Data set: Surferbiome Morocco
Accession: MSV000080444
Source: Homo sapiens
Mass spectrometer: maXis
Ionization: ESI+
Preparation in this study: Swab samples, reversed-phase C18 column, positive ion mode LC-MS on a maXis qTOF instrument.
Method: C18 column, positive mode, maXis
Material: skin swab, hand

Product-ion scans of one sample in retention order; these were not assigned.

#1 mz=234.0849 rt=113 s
| m/z | rel. int. |
|---|---|
| 95.0520 | 19 |
| 109.8426 | 16 |
| 114.0955 | 15 |
| 125.0612 | 15 |
| 139.0780 | 19 |
| 159.0454 | 23 |
| 172.1161 | 20 |
| 176.9957 | 20 |
| 183.0659 | 18 |
| 196.0530 | 17 |
| 198.1124 | 12 |
| 199.0060 | 12 |
| 199.1069 | 16 |
| 205.0408 | 13 |
| 215.0222 | 16 |
| 217.1435 | 12 |
| 222.0865 | 20 |
| 234.0836 | 100 |

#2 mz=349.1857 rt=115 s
| m/z | rel. int. |
|---|---|
| 112.0137 | 10 |
| 127.0425 | 12 |
| 139.0429 | 11 |
| 140.0479 | 10 |
| 143.0063 | 11 |
| 151.1012 | 11 |
| 153.0558 | 26 |
| 154.0616 | 19 |
| 185.0825 | 98 |
| 185.1194 | 11 |
| 186.0880 | 19 |
| 234.0910 | 10 |
| 249.1618 | 10 |
| 290.0860 | 10 |
| 320.7619 | 10 |
| 332.1672 | 15 |
| 333.3052 | 16 |
| 349.1853 | 100 |

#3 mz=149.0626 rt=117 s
| m/z | rel. int. |
|---|---|
| 105.0354 | 22 |
| 106.0370 | 7 |
| 113.0617 | 1 |
| 125.0968 | 2 |
| 129.8297 | 2 |
| 130.0132 | 1 |
| 131.0875 | 2 |
| 131.9743 | 1 |
| 133.0040 | 1 |
| 138.9867 | 2 |
| 149.0625 | 100 |

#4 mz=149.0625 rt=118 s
| m/z | rel. int. |
|---|---|
| 75.0047 | 1 |
| 76.0169 | 3 |
| 88.9533 | 3 |
| 89.0002 | 2 |
| 95.0849 | 3 |
| 97.0664 | 2 |
| 103.8839 | 2 |
| 105.0358 | 23 |
| 106.0399 | 5 |
| 107.0500 | 3 |
| 117.0948 | 2 |
| 131.1056 | 3 |
| 133.0222 | 2 |
| 139.1084 | 3 |
| 146.0434 | 3 |
| 149.0619 | 100 |

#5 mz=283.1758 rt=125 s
| m/z | rel. int. |
|---|---|
| 105.0351 | 26 |
| 127.1145 | 24 |
| 133.0880 | 55 |
| 137.0830 | 23 |
| 151.0461 | 23 |
| 153.0953 | 23 |
| 161.0672 | 23 |
| 165.0981 | 31 |
| 192.1121 | 22 |
| 213.0762 | 25 |
| 239.1592 | 32 |
| 242.0494 | 25 |
| 243.2406 | 33 |
| 261.1053 | 24 |
| 265.2571 | 25 |
| 270.0654 | 27 |
| 273.1054 | 25 |
| 283.1736 | 100 |

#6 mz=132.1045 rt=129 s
| m/z | rel. int. |
|---|---|
| 85.9567 | 19 |
| 86.0991 | 100 |
| 87.1013 | 27 |
| 100.0362 | 25 |
| 109.0626 | 21 |
| 113.9680 | 17 |
| 115.0103 | 19 |
| 132.1037 | 93 |

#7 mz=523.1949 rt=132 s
| m/z | rel. int. |
|---|---|
| 132.1067 | 6 |
| 208.1492 | 7 |
| 209.0888 | 6 |
| 210.0867 | 10 |
| 211.1252 | 7 |
| 251.1259 | 12 |
| 265.1619 | 8 |
| 271.1577 | 8 |
| 283.1538 | 15 |
| 285.0698 | 7 |
| 290.0891 | 6 |
| 311.1487 | 7 |
| 313.0650 | 6 |
| 337.1076 | 100 |
| 338.1058 | 28 |
| 365.1369 | 6 |
| 417.6595 | 7 |
| 452.1638 | 11 |

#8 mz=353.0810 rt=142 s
| m/z | rel. int. |
|---|---|
| 92.0736 | 41 |
| 101.0657 | 43 |
| 114.0933 | 41 |
| 131.0487 | 44 |
| 151.0999 | 51 |
| 163.0727 | 59 |
| 173.1542 | 65 |
| 183.0819 | 44 |
| 245.1521 | 41 |
| 247.1030 | 52 |
| 258.0789 | 47 |
| 268.0831 | 50 |
| 288.3246 | 47 |
| 329.0851 | 39 |
| 334.1711 | 41 |
| 351.1591 | 46 |
| 351.1867 | 72 |
| 353.0843 | 100 |

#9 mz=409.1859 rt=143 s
| m/z | rel. int. |
|---|---|
| 109.1021 | 8 |
| 133.0909 | 9 |
| 135.0473 | 9 |
| 174.1641 | 8 |
| 207.1370 | 9 |
| 209.0651 | 8 |
| 209.1255 | 8 |
| 211.0761 | 9 |
| 211.0963 | 14 |
| 218.0965 | 11 |
| 249.1239 | 8 |
| 276.1131 | 9 |
| 287.0938 | 9 |
| 306.1190 | 11 |
| 330.0811 | 10 |
| 368.2243 | 8 |
| 407.1930 | 23 |
| 409.1862 | 100 |

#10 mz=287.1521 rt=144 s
| m/z | rel. int. |
|---|---|
| 108.0539 | 28 |
| 146.0529 | 24 |
| 149.1028 | 25 |
| 151.1120 | 25 |
| 153.0560 | 26 |
| 167.0729 | 73 |
| 168.0742 | 34 |
| 169.0162 | 23 |
| 172.0615 | 46 |
| 195.0974 | 27 |
| 207.0636 | 26 |
| 209.1176 | 24 |
| 213.1153 | 100 |
| 213.1604 | 23 |
| 251.1380 | 35 |
| 268.1610 | 24 |
| 269.2036 | 28 |
| 271.1724 | 36 |

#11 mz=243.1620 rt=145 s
| m/z | rel. int. |
|---|---|
| 95.0499 | 38 |
| 99.0447 | 54 |
| 101.0639 | 65 |
| 105.0337 | 34 |
| 107.0904 | 40 |
| 119.0875 | 35 |
| 125.1166 | 35 |
| 127.1145 | 47 |
| 135.0865 | 38 |
| 141.0941 | 34 |
| 143.1082 | 58 |
| 201.1426 | 38 |
| 203.1039 | 36 |
| 207.1392 | 100 |
| 207.1894 | 36 |
| 208.1491 | 41 |
| 209.1127 | 36 |
| 243.1651 | 59 |

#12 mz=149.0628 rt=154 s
| m/z | rel. int. |
|---|---|
| 105.0360 | 35 |
| 106.0392 | 5 |
| 106.0733 | 3 |
| 106.9986 | 3 |
| 107.0130 | 2 |
| 107.0538 | 7 |
| 107.0973 | 4 |
| 108.0540 | 2 |
| 112.9623 | 4 |
| 119.0659 | 3 |
| 121.1048 | 2 |
| 124.9956 | 6 |
| 125.0411 | 4 |
| 130.0085 | 4 |
| 132.0075 | 3 |
| 143.0024 | 4 |
| 147.0517 | 4 |
| 149.0623 | 100 |

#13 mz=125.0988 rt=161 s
| m/z | rel. int. |
|---|---|
| 81.0760 | 13 |
| 83.0858 | 10 |
| 84.0854 | 10 |
| 84.9637 | 22 |
| 93.1295 | 12 |
| 97.1045 | 30 |
| 102.0945 | 15 |
| 102.9701 | 12 |
| 107.0851 | 12 |
| 125.0989 | 100 |

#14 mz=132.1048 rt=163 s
| m/z | rel. int. |
|---|---|
| 86.0995 | 37 |
| 87.0984 | 14 |
| 113.9702 | 9 |
| 129.0470 | 19 |
| 132.1051 | 100 |

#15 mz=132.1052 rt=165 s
| m/z | rel. int. |
|---|---|
| 85.8720 | 9 |
| 86.0976 | 47 |
| 87.1003 | 22 |
| 103.0569 | 13 |
| 105.0364 | 32 |
| 113.0628 | 14 |
| 113.9639 | 12 |
| 115.0423 | 12 |
| 116.9262 | 13 |
| 130.0517 | 11 |
| 132.1039 | 100 |

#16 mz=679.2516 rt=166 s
| m/z | rel. int. |
|---|---|
| 111.0438 | 7 |
| 195.1411 | 7 |
| 219.0996 | 7 |
| 337.1057 | 41 |
| 338.1099 | 16 |
| 339.1083 | 8 |
| 356.0670 | 6 |
| 364.2607 | 7 |
| 365.1389 | 100 |
| 365.1969 | 7 |
| 366.1424 | 26 |
| 366.1868 | 7 |
| 367.1440 | 16 |
| 368.1798 | 10 |
| 381.1682 | 6 |
| 383.2031 | 9 |
| 452.2192 | 6 |
| 660.7686 | 6 |

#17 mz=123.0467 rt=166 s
| m/z | rel. int. |
|---|---|
| 79.0555 | 18 |
| 94.0738 | 5 |
| 95.0860 | 8 |
| 96.0176 | 6 |
| 100.0343 | 9 |
| 105.0382 | 19 |
| 105.0725 | 9 |
| 106.0754 | 7 |
| 111.0416 | 8 |
| 113.8811 | 5 |
| 123.0463 | 100 |

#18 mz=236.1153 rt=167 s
| m/z | rel. int. |
|---|---|
| 103.0408 | 17 |
| 117.0595 | 16 |
| 119.0487 | 14 |
| 133.0906 | 17 |
| 141.0707 | 13 |
| 143.1108 | 18 |
| 145.0578 | 15 |
| 151.0414 | 14 |
| 155.9917 | 13 |
| 159.0660 | 100 |
| 159.0955 | 16 |
| 163.0893 | 17 |
| 173.1373 | 15 |
| 186.0933 | 16 |
| 187.0789 | 16 |
| 219.1055 | 42 |
| 219.1428 | 17 |
| 236.1189 | 17 |

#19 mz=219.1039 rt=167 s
| m/z | rel. int. |
|---|---|
| 99.0446 | 39 |
| 105.0358 | 92 |
| 109.1050 | 63 |
| 125.1012 | 46 |
| 129.0742 | 36 |
| 135.8525 | 42 |
| 151.0805 | 43 |
| 155.1108 | 63 |
| 157.0686 | 46 |
| 173.1180 | 36 |
| 179.0075 | 48 |
| 184.1109 | 63 |
| 186.0668 | 37 |
| 189.0949 | 46 |
| 195.0522 | 52 |
| 199.0817 | 42 |
| 201.0974 | 65 |
| 219.1067 | 100 |

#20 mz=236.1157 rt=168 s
| m/z | rel. int. |
|---|---|
| 81.9842 | 20 |
| 98.9793 | 15 |
| 136.0795 | 16 |
| 139.0826 | 17 |
| 139.1131 | 24 |
| 140.9903 | 16 |
| 147.0517 | 16 |
| 155.1115 | 28 |
| 159.0686 | 100 |
| 160.0825 | 16 |
| 173.1184 | 23 |
| 201.1124 | 28 |
| 214.0320 | 16 |
| 218.1563 | 28 |
| 219.1011 | 38 |
| 219.1652 | 23 |
| 227.0760 | 19 |
| 236.1155 | 26 |

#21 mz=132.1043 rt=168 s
| m/z | rel. int. |
|---|---|
| 86.0996 | 68 |
| 87.1004 | 11 |
| 95.0848 | 8 |
| 105.0745 | 11 |
| 109.0190 | 15 |
| 113.0637 | 14 |
| 113.9679 | 11 |
| 120.0353 | 10 |
| 132.1049 | 100 |

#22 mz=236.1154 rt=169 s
| m/z | rel. int. |
|---|---|
| 99.0475 | 17 |
| 133.0886 | 14 |
| 159.0662 | 100 |
| 160.0695 | 32 |
| 161.0722 | 12 |
| 173.1188 | 15 |
| 179.1042 | 13 |
| 183.0980 | 15 |
| 191.0694 | 15 |
| 196.0695 | 16 |
| 201.1115 | 22 |
| 206.0552 | 20 |
| 208.0890 | 15 |
| 218.1565 | 28 |
| 219.1036 | 24 |
| 219.1229 | 16 |
| 220.0883 | 14 |
| 229.0844 | 14 |

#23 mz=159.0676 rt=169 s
| m/z | rel. int. |
|---|---|
| 78.9989 | 9 |
| 95.0868 | 8 |
| 99.0489 | 10 |
| 99.0831 | 9 |
| 100.9329 | 11 |
| 107.0891 | 11 |
| 112.9580 | 9 |
| 113.0962 | 12 |
| 117.0573 | 15 |
| 118.0594 | 10 |
| 133.0542 | 12 |
| 134.9895 | 8 |
| 135.9543 | 9 |
| 140.0807 | 9 |
| 140.1136 | 10 |
| 141.0951 | 19 |
| 142.0924 | 9 |
| 159.0683 | 100 |

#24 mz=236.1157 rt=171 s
| m/z | rel. int. |
|---|---|
| 95.0837 | 9 |
| 107.0910 | 10 |
| 109.0666 | 9 |
| 122.0647 | 10 |
| 159.0676 | 100 |
| 160.0710 | 14 |
| 173.1239 | 22 |
| 177.0112 | 11 |
| 177.1328 | 10 |
| 190.0867 | 11 |
| 201.1125 | 24 |
| 202.1049 | 10 |
| 208.1403 | 10 |
| 209.0878 | 11 |
| 209.1165 | 11 |
| 219.1007 | 23 |
| 219.1719 | 9 |
| 236.1134 | 42 |

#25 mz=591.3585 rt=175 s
| m/z | rel. int. |
|---|---|
| 89.0627 | 21 |
| 103.0428 | 19 |
| 133.0872 | 25 |
| 149.0590 | 16 |
| 177.1161 | 23 |
| 265.1665 | 20 |
| 267.1889 | 14 |
| 275.1264 | 22 |
| 276.1270 | 22 |
| 290.1366 | 16 |
| 309.1945 | 16 |
| 337.1102 | 22 |
| 343.1074 | 14 |
| 346.1149 | 14 |
| 351.1863 | 18 |
| 353.2231 | 19 |
| 547.3322 | 15 |
| 591.3623 | 100 |

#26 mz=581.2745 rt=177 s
| m/z | rel. int. |
|---|---|
| 183.1008 | 2 |
| 198.1264 | 2 |
| 207.1353 | 2 |
| 227.0312 | 2 |
| 228.1678 | 2 |
| 266.1355 | 3 |
| 266.9388 | 2 |
| 267.1599 | 100 |
| 268.1624 | 17 |
| 269.1554 | 3 |
| 273.0802 | 2 |
| 305.1391 | 2 |
| 337.1050 | 13 |
| 361.2355 | 2 |
| 365.1407 | 5 |
| 401.1596 | 3 |
| 507.0898 | 2 |
| 523.2708 | 4 |

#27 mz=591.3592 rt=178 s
| m/z | rel. int. |
|---|---|
| 89.0618 | 35 |
| 133.0877 | 52 |
| 163.0739 | 23 |
| 175.0782 | 17 |
| 179.1096 | 19 |
| 197.0869 | 22 |
| 227.0611 | 18 |
| 241.1536 | 19 |
| 279.1617 | 30 |
| 301.0949 | 27 |
| 309.1837 | 24 |
| 327.2093 | 20 |
| 329.1629 | 24 |
| 329.2186 | 19 |
| 337.1082 | 37 |
| 338.1035 | 18 |
| 474.2205 | 17 |
| 591.3555 | 100 |

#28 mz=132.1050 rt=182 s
| m/z | rel. int. |
|---|---|
| 80.9972 | 10 |
| 86.0973 | 52 |
| 91.0540 | 9 |
| 102.0061 | 8 |
| 104.9380 | 9 |
| 113.9669 | 10 |
| 116.0614 | 11 |
| 129.9110 | 4 |
| 132.1059 | 100 |

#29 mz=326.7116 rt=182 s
| m/z | rel. int. |
|---|---|
| 89.0601 | 97 |
| 97.0643 | 48 |
| 123.0827 | 54 |
| 133.0891 | 100 |
| 137.0620 | 36 |
| 161.1377 | 34 |
| 163.0748 | 43 |
| 177.1152 | 100 |
| 197.1369 | 36 |
| 199.1263 | 34 |
| 249.0892 | 37 |
| 291.1003 | 36 |
| 291.1925 | 54 |
| 309.1131 | 74 |
| 311.1305 | 44 |
| 318.2069 | 54 |
| 318.6998 | 38 |
| 325.2010 | 55 |

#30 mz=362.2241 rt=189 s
| m/z | rel. int. |
|---|---|
| 89.0622 | 47 |
| 90.0647 | 14 |
| 102.0716 | 20 |
| 105.0380 | 12 |
| 124.0837 | 19 |
| 125.0966 | 10 |
| 133.0890 | 76 |
| 155.1000 | 19 |
| 163.0781 | 100 |
| 164.0820 | 13 |
| 164.1087 | 12 |
| 165.0906 | 23 |
| 167.0785 | 15 |
| 177.1143 | 52 |
| 199.1308 | 22 |
| 215.0657 | 13 |
| 221.1387 | 18 |
| 317.1724 | 11 |

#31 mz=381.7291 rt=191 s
| m/z | rel. int. |
|---|---|
| 89.0605 | 100 |
| 102.0724 | 28 |
| 113.0700 | 27 |
| 123.0838 | 30 |
| 144.0793 | 37 |
| 149.0981 | 26 |
| 177.1156 | 42 |
| 181.0569 | 26 |
| 208.2123 | 29 |
| 248.1445 | 32 |
| 266.1663 | 35 |
| 330.1606 | 27 |
| 362.7207 | 27 |
| 363.2305 | 30 |
| 365.1725 | 32 |
| 373.2157 | 46 |
| 373.7145 | 29 |
| 380.2070 | 36 |

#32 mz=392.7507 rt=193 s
| m/z | rel. int. |
|---|---|
| 89.0623 | 67 |
| 99.0466 | 27 |
| 124.0837 | 49 |
| 133.0905 | 100 |
| 143.1084 | 41 |
| 177.1159 | 48 |
| 177.1395 | 28 |
| 209.1313 | 33 |
| 221.1432 | 67 |
| 233.0803 | 37 |
| 234.0818 | 29 |
| 239.1544 | 41 |
| 287.1292 | 44 |
| 289.1150 | 60 |
| 290.1265 | 51 |
| 327.3818 | 31 |
| 350.2469 | 32 |
| 384.2353 | 34 |

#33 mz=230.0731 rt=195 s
| m/z | rel. int. |
|---|---|
| 105.0364 | 49 |
| 106.0398 | 15 |
| 145.0226 | 3 |
| 149.0629 | 46 |
| 150.0658 | 61 |
| 151.0680 | 11 |
| 160.9929 | 14 |
| 161.9939 | 3 |
| 163.0318 | 5 |
| 179.0046 | 11 |
| 197.0149 | 9 |
| 207.0550 | 5 |
| 211.0966 | 4 |
| 212.1030 | 38 |
| 213.1094 | 4 |
| 215.0227 | 5 |
| 225.0628 | 5 |
| 230.0740 | 100 |

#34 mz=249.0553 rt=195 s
| m/z | rel. int. |
|---|---|
| 99.0466 | 23 |
| 105.0367 | 18 |
| 115.0402 | 16 |
| 118.0228 | 14 |
| 160.9942 | 16 |
| 162.0654 | 18 |
| 171.1422 | 19 |
| 175.1099 | 18 |
| 191.1080 | 15 |
| 191.1438 | 15 |
| 204.0770 | 14 |
| 204.1054 | 16 |
| 207.1011 | 19 |
| 208.1322 | 16 |
| 230.0755 | 40 |
| 232.0971 | 19 |
| 240.1731 | 14 |
| 249.0556 | 100 |

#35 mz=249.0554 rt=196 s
| m/z | rel. int. |
|---|---|
| 85.0322 | 26 |
| 85.9530 | 18 |
| 99.0485 | 15 |
| 125.0655 | 26 |
| 149.1320 | 16 |
| 173.1006 | 20 |
| 173.1372 | 21 |
| 174.0670 | 16 |
| 175.1124 | 18 |
| 176.1054 | 14 |
| 197.0143 | 15 |
| 202.1307 | 17 |
| 214.0495 | 23 |
| 230.0723 | 19 |
| 231.1065 | 24 |
| 232.1544 | 18 |
| 233.1451 | 19 |
| 249.0544 | 100 |

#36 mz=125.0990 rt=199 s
| m/z | rel. int. |
|---|---|
| 79.0572 | 15 |
| 83.0867 | 12 |
| 97.0643 | 14 |
| 97.1024 | 40 |
| 98.1065 | 16 |
| 108.0456 | 16 |
| 125.0982 | 100 |

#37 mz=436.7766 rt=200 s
| m/z | rel. int. |
|---|---|
| 89.0611 | 77 |
| 90.0686 | 17 |
| 102.0684 | 21 |
| 106.0753 | 18 |
| 132.1021 | 19 |
| 133.0884 | 100 |
| 149.0638 | 25 |
| 155.0978 | 27 |
| 177.1139 | 74 |
| 181.0517 | 19 |
| 199.1286 | 36 |
| 221.1401 | 27 |
| 225.1122 | 20 |
| 233.0833 | 29 |
| 243.1540 | 52 |
| 265.0194 | 17 |
| 428.2620 | 16 |
| 429.7696 | 20 |

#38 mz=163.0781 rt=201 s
| m/z | rel. int. |
|---|---|
| 94.0719 | 22 |
| 95.0868 | 23 |
| 98.1052 | 16 |
| 105.0373 | 54 |
| 122.0825 | 4 |
| 129.1306 | 22 |
| 132.0610 | 22 |
| 144.0731 | 21 |
| 144.9214 | 16 |
| 151.0657 | 20 |
| 163.0792 | 100 |

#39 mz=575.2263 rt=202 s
| m/z | rel. int. |
|---|---|
| 161.0985 | 8 |
| 169.0965 | 7 |
| 175.1150 | 9 |
| 177.0961 | 7 |
| 231.0986 | 6 |
| 231.1732 | 6 |
| 233.0822 | 15 |
| 251.1304 | 6 |
| 261.1115 | 6 |
| 267.1726 | 6 |
| 287.1174 | 6 |
| 337.1064 | 8 |
| 365.1398 | 100 |
| 366.1407 | 30 |
| 367.1519 | 7 |
| 367.1577 | 7 |
| 367.2079 | 9 |
| 389.0359 | 6 |

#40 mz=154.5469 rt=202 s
| m/z | rel. int. |
|---|---|
| 81.0796 | 29 |
| 83.0858 | 28 |
| 95.0858 | 37 |
| 98.8765 | 16 |
| 100.9908 | 36 |
| 101.0608 | 14 |
| 105.0354 | 33 |
| 107.9734 | 30 |
| 108.0499 | 29 |
| 109.1047 | 100 |
| 119.0031 | 24 |
| 119.0894 | 51 |
| 137.0972 | 55 |
| 145.0171 | 30 |

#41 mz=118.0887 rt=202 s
| m/z | rel. int. |
|---|---|
| 75.0470 | 20 |
| 76.9243 | 14 |
| 83.0496 | 23 |
| 87.0475 | 19 |
| 89.0621 | 14 |
| 91.0617 | 20 |
| 99.0822 | 19 |
| 108.0974 | 23 |
| 118.0882 | 100 |

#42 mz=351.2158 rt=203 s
| m/z | rel. int. |
|---|---|
| 86.9993 | 8 |
| 95.0461 | 8 |
| 129.0606 | 8 |
| 135.0833 | 9 |
| 151.1020 | 9 |
| 181.0916 | 8 |
| 189.0525 | 8 |
| 200.0757 | 9 |
| 203.0899 | 8 |
| 233.1155 | 8 |
| 237.1512 | 8 |
| 243.1116 | 8 |
| 247.0981 | 8 |
| 260.1203 | 8 |
| 285.0833 | 8 |
| 348.1480 | 9 |
| 349.2020 | 11 |
| 351.2168 | 100 |

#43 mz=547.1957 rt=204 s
| m/z | rel. int. |
|---|---|
| 149.0616 | 2 |
| 177.1154 | 2 |
| 233.0812 | 10 |
| 234.0854 | 4 |
| 335.1842 | 2 |
| 337.1077 | 100 |
| 338.1097 | 19 |
| 339.1180 | 2 |

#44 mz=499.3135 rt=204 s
| m/z | rel. int. |
|---|---|
| 89.0612 | 75 |
| 129.0926 | 70 |
| 133.0876 | 100 |
| 134.0934 | 34 |
| 173.1222 | 36 |
| 177.1151 | 40 |
| 188.0997 | 23 |
| 221.1393 | 28 |
| 233.0842 | 46 |
| 267.0620 | 24 |
| 273.1318 | 27 |
| 289.1058 | 27 |
| 291.2225 | 25 |
| 299.1682 | 23 |
| 323.2334 | 25 |
| 497.2568 | 25 |
| 497.2795 | 26 |
| 499.3123 | 71 |

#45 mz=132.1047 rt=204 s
| m/z | rel. int. |
|---|---|
| 86.0987 | 78 |
| 112.0240 | 18 |
| 115.9994 | 17 |
| 132.1057 | 100 |

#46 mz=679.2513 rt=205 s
| m/z | rel. int. |
|---|---|
| 121.1486 | 8 |
| 129.0718 | 8 |
| 173.1363 | 10 |
| 253.1415 | 9 |
| 312.1793 | 8 |
| 335.1796 | 17 |
| 337.1088 | 61 |
| 337.1984 | 15 |
| 338.1104 | 21 |
| 351.2188 | 8 |
| 356.2167 | 8 |
| 365.1379 | 100 |
| 365.1996 | 9 |
| 366.1384 | 34 |
| 367.1726 | 9 |
| 367.2095 | 11 |
| 399.2488 | 11 |
| 594.2794 | 9 |

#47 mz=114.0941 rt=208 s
| m/z | rel. int. |
|---|---|
| 78.0318 | 8 |
| 96.0876 | 9 |
| 97.0311 | 6 |
| 108.8426 | 5 |
| 111.9146 | 3 |
| 114.0939 | 100 |

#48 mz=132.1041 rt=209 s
| m/z | rel. int. |
|---|---|
| 79.8865 | 13 |
| 86.0982 | 100 |
| 113.0573 | 14 |
| 132.1053 | 80 |

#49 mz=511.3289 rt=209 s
| m/z | rel. int. |
|---|---|
| 89.0620 | 100 |
| 111.0835 | 39 |
| 133.0880 | 94 |
| 166.1035 | 38 |
| 177.1140 | 70 |
| 178.1251 | 40 |
| 197.1314 | 46 |
| 205.1032 | 38 |
| 221.1442 | 39 |
| 230.1537 | 39 |
| 272.1537 | 41 |
| 309.1946 | 78 |
| 337.1117 | 56 |
| 494.3119 | 42 |
| 502.8190 | 75 |
| 503.3160 | 72 |
| 509.2738 | 49 |
| 511.3299 | 88 |

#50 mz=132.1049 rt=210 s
| m/z | rel. int. |
|---|---|
| 79.0237 | 12 |
| 86.0975 | 84 |
| 86.9029 | 8 |
| 87.1026 | 13 |
| 90.9763 | 8 |
| 105.0721 | 10 |
| 109.0315 | 15 |
| 119.0551 | 7 |
| 123.9875 | 12 |
| 132.1056 | 100 |

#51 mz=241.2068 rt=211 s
| m/z | rel. int. |
|---|---|
| 84.0854 | 4 |
| 105.0358 | 4 |
| 109.0283 | 5 |
| 111.0123 | 4 |
| 123.1216 | 12 |
| 124.1237 | 7 |
| 135.0847 | 4 |
| 140.1456 | 8 |
| 148.0175 | 4 |
| 158.0416 | 4 |
| 161.0960 | 4 |
| 179.1135 | 5 |
| 207.1036 | 6 |
| 223.0960 | 6 |
| 225.1515 | 6 |
| 228.1197 | 4 |
| 233.1338 | 4 |
| 241.2069 | 100 |

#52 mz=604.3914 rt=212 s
| m/z | rel. int. |
|---|---|
| 89.0623 | 4 |
| 114.0636 | 3 |
| 117.0926 | 5 |
| 129.0930 | 10 |
| 133.0889 | 13 |
| 173.1175 | 10 |
| 175.1013 | 3 |
| 177.1135 | 11 |
| 221.1423 | 5 |
| 255.1526 | 4 |
| 293.1715 | 4 |
| 337.1069 | 5 |
| 365.1388 | 5 |
| 422.2669 | 3 |
| 441.2659 | 3 |
| 587.3622 | 18 |
| 588.3658 | 9 |
| 604.3919 | 100 |

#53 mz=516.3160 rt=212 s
| m/z | rel. int. |
|---|---|
| 89.0635 | 62 |
| 109.0647 | 19 |
| 133.0893 | 100 |
| 133.1076 | 27 |
| 146.0939 | 33 |
| 155.1020 | 52 |
| 174.1405 | 20 |
| 177.1138 | 97 |
| 199.1231 | 35 |
| 221.1406 | 85 |
| 233.0811 | 26 |
| 260.1117 | 19 |
| 276.1594 | 20 |
| 307.1620 | 29 |
| 307.1884 | 26 |
| 403.2787 | 21 |
| 418.1351 | 22 |
| 481.4015 | 31 |

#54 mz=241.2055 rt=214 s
| m/z | rel. int. |
|---|---|
| 111.0561 | 13 |
| 115.0762 | 13 |
| 119.0908 | 12 |
| 123.1190 | 21 |
| 133.1024 | 11 |
| 137.0923 | 13 |
| 140.1488 | 16 |
| 159.1153 | 12 |
| 163.1118 | 12 |
| 163.1398 | 12 |
| 165.1236 | 12 |
| 189.1315 | 13 |
| 200.0867 | 14 |
| 200.1457 | 12 |
| 200.2104 | 12 |
| 202.0739 | 12 |
| 204.1420 | 11 |
| 241.2060 | 100 |

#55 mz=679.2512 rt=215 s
| m/z | rel. int. |
|---|---|
| 109.0715 | 8 |
| 123.0815 | 9 |
| 137.0602 | 16 |
| 152.0436 | 10 |
| 183.1182 | 9 |
| 201.1312 | 12 |
| 337.1051 | 96 |
| 338.1084 | 12 |
| 345.1633 | 9 |
| 351.2204 | 9 |
| 363.1792 | 8 |
| 365.1369 | 100 |
| 365.1931 | 14 |
| 366.1396 | 51 |
| 367.2177 | 14 |
| 374.2100 | 8 |
| 416.5020 | 8 |
| 597.7001 | 9 |

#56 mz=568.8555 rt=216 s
| m/z | rel. int. |
|---|---|
| 80.0536 | 20 |
| 89.0616 | 100 |
| 133.0896 | 97 |
| 149.0609 | 23 |
| 168.1155 | 20 |
| 173.1371 | 25 |
| 177.1140 | 73 |
| 184.0767 | 79 |
| 188.1058 | 36 |
| 197.1342 | 20 |
| 210.1211 | 33 |
| 221.1386 | 59 |
| 337.1087 | 22 |
| 397.2454 | 26 |
| 412.2063 | 27 |
| 560.3367 | 29 |
| 567.3182 | 42 |
| 568.8525 | 41 |

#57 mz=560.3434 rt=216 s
| m/z | rel. int. |
|---|---|
| 89.0625 | 59 |
| 117.0917 | 23 |
| 133.0882 | 100 |
| 155.1015 | 31 |
| 175.0955 | 20 |
| 177.1164 | 93 |
| 178.1193 | 21 |
| 199.1290 | 54 |
| 209.1685 | 17 |
| 221.1423 | 53 |
| 243.1573 | 47 |
| 265.1679 | 34 |
| 316.2984 | 18 |
| 337.1055 | 34 |
| 349.2009 | 23 |
| 350.2026 | 17 |
| 353.0858 | 18 |
| 523.2774 | 19 |

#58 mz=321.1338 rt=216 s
| m/z | rel. int. |
|---|---|
| 109.1020 | 19 |
| 123.0485 | 17 |
| 123.0860 | 19 |
| 137.0040 | 15 |
| 137.0970 | 14 |
| 189.1152 | 16 |
| 205.1317 | 16 |
| 229.1204 | 18 |
| 238.1255 | 16 |
| 261.1503 | 15 |
| 265.1844 | 16 |
| 276.1526 | 15 |
| 277.1147 | 19 |
| 279.2232 | 16 |
| 286.1749 | 15 |
| 303.0935 | 15 |
| 303.1764 | 19 |
| 321.1331 | 100 |

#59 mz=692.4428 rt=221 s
| m/z | rel. int. |
|---|---|
| 129.0903 | 17 |
| 133.0892 | 35 |
| 173.1250 | 13 |
| 177.1128 | 19 |
| 219.1411 | 14 |
| 236.1451 | 12 |
| 315.2000 | 14 |
| 320.1139 | 11 |
| 351.2178 | 16 |
| 372.0753 | 12 |
| 381.1082 | 14 |
| 382.1891 | 17 |
| 386.8823 | 12 |
| 439.2011 | 11 |
| 447.2696 | 13 |
| 675.4273 | 32 |
| 676.4102 | 22 |
| 692.4450 | 100 |

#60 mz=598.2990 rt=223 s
| m/z | rel. int. |
|---|---|
| 167.0758 | 7 |
| 183.1221 | 7 |
| 184.0762 | 100 |
| 185.0780 | 7 |
| 187.1167 | 6 |
| 193.0831 | 7 |
| 217.0774 | 8 |
| 255.1301 | 6 |
| 267.1609 | 7 |
| 307.1740 | 13 |
| 309.1933 | 9 |
| 337.1081 | 10 |
| 362.1499 | 7 |
| 389.2139 | 7 |
| 472.2351 | 7 |
| 473.1254 | 7 |
| 595.3068 | 8 |
| 598.3000 | 67 |

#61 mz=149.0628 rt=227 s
| m/z | rel. int. |
|---|---|
| 77.0081 | 2 |
| 89.0528 | 1 |
| 103.8596 | 2 |
| 104.0279 | 2 |
| 105.0361 | 18 |
| 106.0395 | 2 |
| 107.0913 | 2 |
| 107.8476 | 1 |
| 137.8828 | 2 |
| 140.0174 | 2 |
| 144.1281 | 2 |
| 149.0623 | 100 |

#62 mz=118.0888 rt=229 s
| m/z | rel. int. |
|---|---|
| 91.0560 | 13 |
| 99.9826 | 11 |
| 118.0889 | 100 |

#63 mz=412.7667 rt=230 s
| m/z | rel. int. |
|---|---|
| 85.0689 | 95 |
| 89.0629 | 94 |
| 102.0664 | 58 |
| 107.0886 | 86 |
| 118.0983 | 65 |
| 133.0871 | 60 |
| 146.0986 | 60 |
| 155.1050 | 100 |
| 178.1186 | 57 |
| 199.1317 | 61 |
| 208.1578 | 57 |
| 210.2076 | 65 |
| 219.1293 | 63 |
| 267.1627 | 58 |
| 311.1475 | 85 |
| 379.2440 | 84 |
| 393.2603 | 69 |
| 410.1898 | 80 |

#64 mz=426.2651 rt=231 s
| m/z | rel. int. |
|---|---|
| 87.0468 | 54 |
| 89.0652 | 54 |
| 102.0696 | 70 |
| 114.0935 | 57 |
| 129.0937 | 61 |
| 133.0880 | 100 |
| 145.1055 | 41 |
| 157.0210 | 38 |
| 177.1135 | 86 |
| 199.1319 | 45 |
| 229.0963 | 37 |
| 249.0672 | 40 |
| 249.1457 | 39 |
| 273.0345 | 40 |
| 289.0910 | 38 |
| 308.1009 | 40 |
| 340.1898 | 38 |
| 389.1649 | 39 |

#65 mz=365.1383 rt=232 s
| m/z | rel. int. |
|---|---|
| 86.0673 | 5 |
| 99.0069 | 5 |
| 117.0937 | 6 |
| 136.0678 | 5 |
| 139.1153 | 5 |
| 154.1202 | 5 |
| 184.0744 | 7 |
| 195.1031 | 5 |
| 197.1229 | 5 |
| 204.1050 | 5 |
| 265.1427 | 5 |
| 309.2008 | 7 |
| 329.2326 | 5 |
| 347.1775 | 5 |
| 349.2649 | 5 |
| 363.1801 | 10 |
| 363.2136 | 13 |
| 365.1375 | 100 |

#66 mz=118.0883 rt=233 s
| m/z | rel. int. |
|---|---|
| 76.0307 | 8 |
| 107.0499 | 9 |
| 118.0879 | 100 |

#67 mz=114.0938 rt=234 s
| m/z | rel. int. |
|---|---|
| 76.7048 | 9 |
| 104.7121 | 6 |
| 114.0936 | 100 |

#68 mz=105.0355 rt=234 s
| m/z | rel. int. |
|---|---|
| 95.0499 | 12 |
| 105.0365 | 100 |

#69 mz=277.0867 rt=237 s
| m/z | rel. int. |
|---|---|
| 85.0688 | 60 |
| 92.0602 | 57 |
| 99.0425 | 73 |
| 105.0709 | 100 |
| 109.1019 | 51 |
| 117.0700 | 53 |
| 121.1014 | 51 |
| 127.1100 | 55 |
| 182.1549 | 61 |
| 198.1820 | 52 |
| 201.0546 | 53 |
| 203.1010 | 61 |
| 203.1944 | 56 |
| 211.0758 | 66 |
| 212.0878 | 50 |
| 215.1471 | 52 |
| 233.1362 | 66 |
| 235.7479 | 58 |

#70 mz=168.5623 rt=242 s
| m/z | rel. int. |
|---|---|
| 86.9028 | 26 |
| 93.0393 | 27 |
| 93.0699 | 24 |
| 99.0425 | 23 |
| 99.0682 | 22 |
| 105.0357 | 100 |
| 106.0383 | 17 |
| 111.0833 | 18 |
| 115.0066 | 29 |
| 116.0121 | 20 |
| 121.0697 | 28 |
| 123.1282 | 26 |
| 131.0053 | 22 |
| 133.0197 | 43 |
| 151.1022 | 21 |
| 157.0535 | 25 |
| 158.0089 | 17 |
| 166.0576 | 20 |

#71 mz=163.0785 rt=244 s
| m/z | rel. int. |
|---|---|
| 75.0133 | 1 |
| 78.8841 | 1 |
| 91.0540 | 1 |
| 97.8552 | 1 |
| 104.8464 | 1 |
| 105.0362 | 49 |
| 106.0410 | 5 |
| 111.9315 | 1 |
| 117.0895 | 1 |
| 137.0575 | 2 |
| 141.0163 | 1 |
| 160.0143 | 1 |
| 161.0142 | 1 |
| 163.0788 | 100 |

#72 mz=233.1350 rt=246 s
| m/z | rel. int. |
|---|---|
| 91.0604 | 28 |
| 105.0758 | 49 |
| 106.0385 | 32 |
| 117.0723 | 37 |
| 117.0895 | 34 |
| 135.0542 | 38 |
| 150.0462 | 32 |
| 156.1356 | 37 |
| 178.0788 | 28 |
| 179.0909 | 28 |
| 181.1237 | 36 |
| 191.0600 | 27 |
| 191.0930 | 57 |
| 192.0962 | 32 |
| 203.0898 | 65 |
| 217.1024 | 26 |
| 219.1179 | 34 |
| 233.1348 | 100 |

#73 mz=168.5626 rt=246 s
| m/z | rel. int. |
|---|---|
| 83.0514 | 8 |
| 105.0093 | 2 |
| 105.0368 | 100 |
| 105.0582 | 11 |
| 106.0426 | 11 |
| 107.0438 | 8 |
| 109.1041 | 8 |
| 112.9929 | 12 |
| 115.0124 | 10 |
| 129.0041 | 13 |
| 130.9804 | 8 |
| 133.0267 | 11 |
| 135.0635 | 14 |
| 147.0324 | 10 |
| 157.0544 | 46 |
| 158.0466 | 8 |
| 165.0446 | 9 |
| 166.0560 | 13 |

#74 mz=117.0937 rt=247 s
| m/z | rel. int. |
|---|---|
| 91.0540 | 48 |
| 111.9335 | 97 |
| 117.0916 | 100 |
